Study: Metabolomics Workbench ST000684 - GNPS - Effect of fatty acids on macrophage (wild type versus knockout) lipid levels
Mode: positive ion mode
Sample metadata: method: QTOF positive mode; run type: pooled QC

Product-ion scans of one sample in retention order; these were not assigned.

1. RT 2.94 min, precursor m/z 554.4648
554.461  472
537.436  142
537.149  72
519.144  53
420.187  45
372.104  31
371.101  1000
356.074  33
355.069  737
341.018  47
297.081  50
281.050  229
266.999  194
223.063  238
207.031  118

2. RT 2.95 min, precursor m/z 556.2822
556.275  282
539.411  73
539.256  1000
539.147  73
521.128  55
483.198  70
373.100  666
372.102  132
371.229  138
371.101  193
357.067  398
356.066  96
355.068  161
283.050  88
282.051  44
281.049  81
268.996  84
267.000  84
231.076  46
225.061  77
224.062  43
223.063  85
207.033  44
175.013  38
159.079  129
133.084  30

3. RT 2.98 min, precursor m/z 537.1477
520.136  55
519.396  111
519.167  55
496.316  81
496.291  108
481.170  240
481.152  1000
477.252  929
476.313  80
474.893  53
455.323  138
421.244  100
403.223  309
403.203  297
389.201  48
387.170  72
371.097  546
355.086  153
355.069  618
282.052  41
281.055  238
275.000  40
274.982  74
269.139  120
267.000  205
229.031  135
223.070  54
223.059  91
215.085  59
214.955  71
211.021  480
207.026  149
181.003  65
159.022  46
83.052  111
59.063  75

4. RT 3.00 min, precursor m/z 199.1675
199.169  776
181.127  65
171.112  31
169.082  31
163.147  31
158.011  282
157.974  1000
157.096  287
140.040  57
140.001  212
139.075  128
136.109  42
116.948  78
113.983  96
113.096  89
98.975  739
98.960  106
97.993  77
97.071  83
85.946  33
85.034  44
69.072  128
57.933  59
54.991  31

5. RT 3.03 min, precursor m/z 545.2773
545.278  491
435.167  1000
433.784  36
379.109  107
229.002  265
183.039  123

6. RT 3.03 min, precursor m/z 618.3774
618.380  1000
601.374  29
600.377  14
583.407  18
573.321  85
559.165  19
558.196  14
556.225  19
545.268  32
531.302  18
531.274  52
477.364  17
477.335  13
455.360  17
453.355  31
435.157  16
413.298  16
285.149  13
88.113  290

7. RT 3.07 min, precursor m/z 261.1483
244.126  57
226.185  49
226.154  77
220.096  54
220.053  65
220.026  32
219.122  43
219.053  54
219.018  43
208.171  79
202.115  31
201.062  93
201.036  41
201.018  57
200.052  49
200.017  36
177.068  63
160.033  136
159.998  97
159.969  32
159.031  175
158.996  207
141.005  244
140.000  289
99.978  324
98.975  1000
88.111  38
59.062  76
54.988  54

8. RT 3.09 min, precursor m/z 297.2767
280.161  337
265.254  35
206.088  261
205.084  132
150.026  1000
149.022  919
121.027  44

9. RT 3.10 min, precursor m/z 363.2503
346.303  640
328.293  1000
327.291  46
272.266  50
254.257  174
253.248  42

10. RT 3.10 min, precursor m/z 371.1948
371.196  1000
354.349  98
354.304  28
354.292  42
353.294  63
353.271  28
330.241  115
326.331  431
326.292  27
325.344  54
325.321  80
321.274  20
157.093  19
129.055  71
129.047  33
111.041  47
59.062  545
57.077  17

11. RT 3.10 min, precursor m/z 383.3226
383.326  1000
366.370  12
365.341  8
365.323  22
365.308  29
351.290  15
325.280  8
323.226  272
309.207  31
301.139  233
227.177  12
197.134  9
157.100  10
95.086  9

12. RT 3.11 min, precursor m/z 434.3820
434.376  266
417.355  1000
417.261  44
417.208  53
399.326  433
381.315  55
363.300  40
353.305  37
307.300  53
167.087  67
149.082  45
135.114  30
131.072  54

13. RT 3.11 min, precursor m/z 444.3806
444.375  1000
427.378  126
426.373  36
409.363  57
409.331  29
395.322  81
384.272  130
384.245  46
383.231  17
377.323  23
366.244  23
363.327  28
363.283  36
359.327  22
345.288  16
342.234  42
335.293  32
324.229  425
323.239  39
323.221  106
310.214  391
309.223  39
309.207  79
301.131  26
297.239  25
279.231  20
185.116  77
163.144  34
149.137  18
121.100  21
100.111  18
83.083  28
59.062  226

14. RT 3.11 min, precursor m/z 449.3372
449.335  1000
405.283  26
389.263  193
367.282  757
315.237  24
104.991  37
59.063  293

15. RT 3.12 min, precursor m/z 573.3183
573.312  1000
556.403  58
556.323  109
556.294  44
515.277  28
513.275  14
511.202  42
502.427  28
426.334  291
425.322  13
411.179  69
398.305  37
397.197  49
328.176  45
301.137  11
300.147  43
299.145  53
263.123  85
161.130  250
133.099  85
133.061  21
120.089  20
119.085  89
59.063  24

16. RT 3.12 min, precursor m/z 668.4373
668.432  935
651.380  53
651.310  71
650.518  71
608.523  254
608.495  279
608.472  99
608.404  51
607.491  86
595.281  51
553.504  1000
552.510  49
551.526  65
551.491  49
527.390  40
522.430  64
384.255  55
383.244  122
324.240  161
324.220  172
323.224  374
310.211  486
309.211  714
301.145  85
279.158  70
235.141  43
210.148  98
184.067  38
124.069  46

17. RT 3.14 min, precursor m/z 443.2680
443.266  521
425.373  37
383.283  58
383.250  194
323.226  1000
309.210  353

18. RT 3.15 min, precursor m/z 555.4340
555.431  132
497.279  1000
495.253  32
495.214  39
495.168  32
441.221  82
372.109  55
371.093  48
367.285  34
59.062  44

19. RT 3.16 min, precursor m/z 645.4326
585.394  35
367.282  159
301.140  1000

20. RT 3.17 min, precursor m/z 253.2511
253.254  1000
236.183  224
236.165  420
211.142  72
194.076  35
180.113  33
180.105  100
169.116  97
109.096  52
95.087  97
84.082  114
83.083  113
81.071  201
69.071  83
67.058  41
65.041  60
59.067  95
57.078  75
57.069  56
55.057  166

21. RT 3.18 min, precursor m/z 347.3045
347.302  848
330.998  38
330.267  76
330.013  95
329.297  1000
327.290  95
313.026  55
312.269  37
287.147  53
274.112  35
273.270  156
255.261  50
255.254  106
254.262  67
204.027  105
200.171  108
199.174  44
174.128  124
98.986  151
84.092  67
83.089  38
72.088  35
69.047  35
59.063  48
57.073  141

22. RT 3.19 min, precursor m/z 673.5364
673.537  792
638.470  31
613.504  66
389.268  65
367.281  190
329.244  1000

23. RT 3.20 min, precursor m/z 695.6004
695.596  406
580.541  135
351.309  1000
350.306  32

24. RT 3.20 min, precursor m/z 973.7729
973.763  1000
913.740  210
689.499  683
629.477  73
615.463  101

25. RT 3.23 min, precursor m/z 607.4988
607.496  643
549.351  39
329.245  345
323.224  1000
301.139  612

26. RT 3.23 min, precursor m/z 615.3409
598.440  197
570.389  193
562.459  766
555.341  475
497.272  450
485.335  355
453.338  344
441.222  763
440.351  635
413.266  164
369.241  78
337.243  296
337.121  1000
330.255  356
330.234  220
301.134  105
127.089  182
127.071  91
59.062  248

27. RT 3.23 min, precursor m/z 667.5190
667.513  1000
650.459  15
607.494  421
552.503  448
383.253  38
351.304  22
323.309  51
323.224  417
309.209  110

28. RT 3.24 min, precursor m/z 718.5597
718.557  552
701.547  58
701.513  47
701.481  106
683.475  58
660.347  54
660.300  34
658.506  97
658.479  34
658.348  45
616.186  46
603.530  1000
598.543  45
440.329  31
440.304  31
419.258  38
328.329  32
184.070  211

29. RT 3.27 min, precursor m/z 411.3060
411.307  1000
394.342  15
394.290  11
393.246  19
379.310  8
379.291  12
376.337  11
375.366  7
367.202  7
361.318  13
351.311  100
351.217  7
329.243  198
313.277  7
310.180  9
149.021  11
138.049  8
138.037  6
132.133  8
123.114  13
109.100  11
104.996  11
88.113  8
59.065  12

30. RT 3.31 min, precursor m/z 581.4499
581.452  1000
565.254  53
565.233  14
564.432  17
563.440  17
525.200  12
521.318  16
521.286  16
519.257  38
519.245  8
494.254  7
461.189  8
459.303  15
457.233  8
437.256  14
311.167  13
303.171  13
303.143  176
303.080  10
302.144  192
301.141  192
219.172  13
191.147  14
59.062  162

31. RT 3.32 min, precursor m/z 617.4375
339.287  248
301.140  1000

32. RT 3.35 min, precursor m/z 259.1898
259.193  341
242.145  141
242.136  94
242.111  94
200.130  107
198.954  85
158.080  38
158.009  1000
140.007  322
129.060  69
100.038  61
98.974  796
59.058  163

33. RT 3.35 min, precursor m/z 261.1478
244.166  117
244.140  78
244.120  117
226.147  150
202.124  71
201.068  248
201.053  35
201.030  142
178.094  67
160.038  47
160.009  284
159.033  94
159.023  31
158.998  378
141.041  59
141.009  59
140.002  118
99.980  348
98.976  1000
54.986  111

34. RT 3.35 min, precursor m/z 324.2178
324.221  1000
307.241  38
307.185  29
289.200  56
289.180  70
282.188  23
282.169  18
279.155  472
279.093  89
242.254  43
226.251  110
223.138  25
223.125  33
223.107  111
205.082  213
181.056  33
149.021  550
115.074  35
97.069  22

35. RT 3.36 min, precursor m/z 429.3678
429.372  1000
412.348  43
412.328  29
411.349  23
394.247  34
380.327  79
379.355  22
347.295  32
314.271  25
309.211  45
59.063  645

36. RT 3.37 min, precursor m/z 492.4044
492.404  833
475.302  415
457.345  104
419.239  228
418.257  48
411.312  32
397.086  41
363.176  288
362.196  77
307.110  128
306.125  61
251.048  98
102.128  1000
101.108  49
60.084  37

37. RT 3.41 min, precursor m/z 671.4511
671.458  604
573.495  59
573.470  46
551.507  85
393.296  1000
301.139  139

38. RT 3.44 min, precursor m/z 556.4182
554.650  139
539.453  51
539.415  206
539.394  561
539.265  172
538.454  103
538.374  69
521.383  928
497.293  66
489.430  98
477.380  371
475.376  225
371.265  85
371.230  1000
301.142  77
287.115  200
269.133  48
269.102  332
269.082  48
261.248  48
251.091  918
225.137  66
225.116  332
223.095  386
207.105  64
179.103  99
177.118  88
177.107  49
167.032  95
166.103  76
161.094  113
149.097  158
133.084  218
123.083  49
119.083  64
89.057  118

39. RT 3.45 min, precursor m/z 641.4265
624.426  40
624.389  81
581.210  45
526.482  37
363.279  94
363.251  73
301.142  112
251.138  36
219.173  1000
59.063  53

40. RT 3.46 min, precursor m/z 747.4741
747.475  781
730.453  142
730.431  80
729.518  82
687.457  60
687.422  113
674.383  440
618.315  1000
600.310  109
562.252  342
544.255  53
506.190  362
438.200  117
431.194  46
400.144  76
382.152  53
294.103  33
276.096  157
184.072  86
177.091  50
163.110  53
